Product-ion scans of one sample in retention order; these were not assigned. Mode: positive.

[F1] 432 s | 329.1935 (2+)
MZ;Height
50.711;4
55.437;5
65.275;4
98.984;100
164.920;13
174.688;5
174.992;8
255.119;8
329.193;17
334.999;6

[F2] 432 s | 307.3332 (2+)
MZ;Height
56.050;7
67.054;3
69.070;4
81.070;5
95.086;5
107.085;3
109.101;3
121.101;5
164.920;25
171.014;8
239.113;4
259.312;17
271.312;16
289.323;100

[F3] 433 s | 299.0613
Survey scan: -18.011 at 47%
MZ;Height
73.047;12
74.045;4
91.057;9
95.085;6
227.040;8
267.020;5
268.996;16
282.279;7
283.049;46
285.027;100
299.061;27

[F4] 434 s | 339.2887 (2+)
MZ;Height
55.054;28
57.070;37
60.362;20
67.054;22
69.070;71
71.085;29
81.070;56
83.085;59
93.070;25
95.086;63
97.101;39
109.101;38
111.117;19
121.101;24
135.117;29
148.790;22
164.920;22
213.307;23
215.538;23
228.602;23
247.885;20
339.290;100

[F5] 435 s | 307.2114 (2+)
MZ;Height
56.050;6
67.054;5
81.070;6
93.070;3
95.085;5
107.085;4
109.101;4
121.101;4
123.117;4
149.023;3
164.920;31
171.013;12
239.112;5
259.312;18
271.312;10
289.322;100

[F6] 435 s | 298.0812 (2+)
MZ;Height
267.999;3
282.050;10
284.030;19
300.062;100

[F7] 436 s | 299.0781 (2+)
MZ;Height
283.049;9
285.028;19
301.059;100

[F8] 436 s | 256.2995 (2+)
MZ;Height
51.662;1
53.724;1
54.071;2
54.579;2
57.070;2
60.081;2
62.081;1
67.965;1
91.998;2
124.452;2
175.871;2
226.496;2
256.299;100
272.835;2

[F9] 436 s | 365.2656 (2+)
MZ;Height
185.042;41
203.052;100
365.263;3

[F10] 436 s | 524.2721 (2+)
MZ;Height
86.097;8
91.992;9
95.553;7
103.380;7
103.745;7
116.880;6
124.937;34
143.763;7
145.254;8
148.526;8
164.920;10
167.979;45
171.714;9
178.220;7
184.073;32
185.990;25
215.436;10
239.663;7
351.394;8
463.218;30
481.230;12
524.272;100

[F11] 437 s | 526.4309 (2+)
MZ;Height
57.070;13
61.004;6
62.103;6
71.085;22
85.101;13
85.479;6
89.060;100
94.883;6
120.966;19
131.836;7
133.085;43
152.736;9
174.364;8
177.112;16
185.331;9
385.269;8
483.246;34

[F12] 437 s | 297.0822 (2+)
MZ;Height
91.057;3
266.998;4
281.050;11
283.030;20
299.061;100

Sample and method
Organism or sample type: Homo sapiens
Instrument: Thermo Q Exactive Orbitrap
This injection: material: lung cancer cells; time: 24 hours; treatment: 13C3 serine tracer; strain: A549; genotype: wild type; method: reversed phase C18, positive mode
Study: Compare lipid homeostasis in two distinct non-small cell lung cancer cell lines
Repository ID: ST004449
